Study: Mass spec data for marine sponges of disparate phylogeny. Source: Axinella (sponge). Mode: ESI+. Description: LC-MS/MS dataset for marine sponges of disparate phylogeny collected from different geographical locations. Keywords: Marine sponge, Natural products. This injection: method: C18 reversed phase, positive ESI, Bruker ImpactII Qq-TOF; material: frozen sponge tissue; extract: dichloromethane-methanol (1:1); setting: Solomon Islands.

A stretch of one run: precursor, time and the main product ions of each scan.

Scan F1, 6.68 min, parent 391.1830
177.088 100
283.150 72
207.098 45
391.179 40
359.202 16
251.847 13
122.071 11
178.090 9
284.153 9
253.845 9
249.849 5
208.100 4
171.939 4
173.937 4
253.140 3
241.119 3
229.119 3
360.205 3

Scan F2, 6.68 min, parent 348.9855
171.939 100
173.937 94
251.847 58
148.087 39
249.849 29
253.845 22
303.166 15
231.135 11
260.161 10
277.188 9
189.113 9
201.113 9
143.944 8
145.942 8
223.853 6
160.087 6
243.135 5
218.139 5

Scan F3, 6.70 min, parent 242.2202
242.219 100
233.214 53
233.715 26
234.221 9
234.720 4

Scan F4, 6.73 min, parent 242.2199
242.219 100
233.214 66
234.219 12
96.081 3
120.081 3
134.096 3
143.120 3

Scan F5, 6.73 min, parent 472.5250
173.937 100
171.939 96
137.082 15
188.966 15
122.071 14
110.072 14
138.066 12
190.964 12
241.120 11
229.119 10
472.526 9
378.045 9
217.119 8
200.966 7
120.055 7
324.009 7
227.105 7
179.093 7

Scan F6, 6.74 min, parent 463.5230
171.939 100
173.937 91
137.082 20
122.071 17
190.964 16
188.966 15
463.522 9
120.056 9
239.104 8
241.119 7
200.966 7
188.093 7
378.056 6
375.180 6
256.130 5
309.022 5
370.045 5
182.094 5

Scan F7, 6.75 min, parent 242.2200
242.219 100
233.214 63
234.221 19
96.081 4
134.097 3
81.071 3
143.121 3
95.086 3
120.081 3
212.190 3
79.055 3

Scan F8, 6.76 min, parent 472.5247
171.939 100
173.937 90
122.072 20
137.082 16
138.067 15
188.966 14
190.964 13
241.120 13
379.044 10
378.044 10
120.055 10
229.120 9
110.072 8
217.119 7
136.051 7
200.965 7
239.104 7
202.964 7

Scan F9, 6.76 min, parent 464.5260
173.937 100
171.940 98
188.966 15
122.072 15
190.964 13
137.083 10
464.528 9
239.105 9
120.056 8
188.092 7
241.120 7
283.076 7
378.055 6
240.111 6
312.027 6
145.960 6
172.942 5
227.104 5

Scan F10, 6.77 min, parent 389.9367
251.848 100
122.072 59
177.089 59
253.846 54
249.850 47
283.151 40
207.099 31
389.938 25
171.940 21
173.937 19
229.120 16
241.120 15
110.072 13
148.087 12
231.136 11
239.104 11
387.941 11
121.064 11

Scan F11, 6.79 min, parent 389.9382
251.847 100
253.846 47
249.850 46
122.072 39
177.088 23
389.937 19
148.087 18
283.151 18
171.939 15
231.135 13
173.937 12
207.098 12
260.162 10
303.168 9
229.120 8
223.853 8
241.120 8
387.940 8

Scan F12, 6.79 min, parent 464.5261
173.937 100
171.939 95
122.072 20
188.966 15
190.964 13
464.525 13
137.082 13
120.056 9
239.104 8
227.105 8
241.120 8
200.966 6
203.103 6
371.046 6
310.028 6
189.101 6
378.056 6
283.075 5
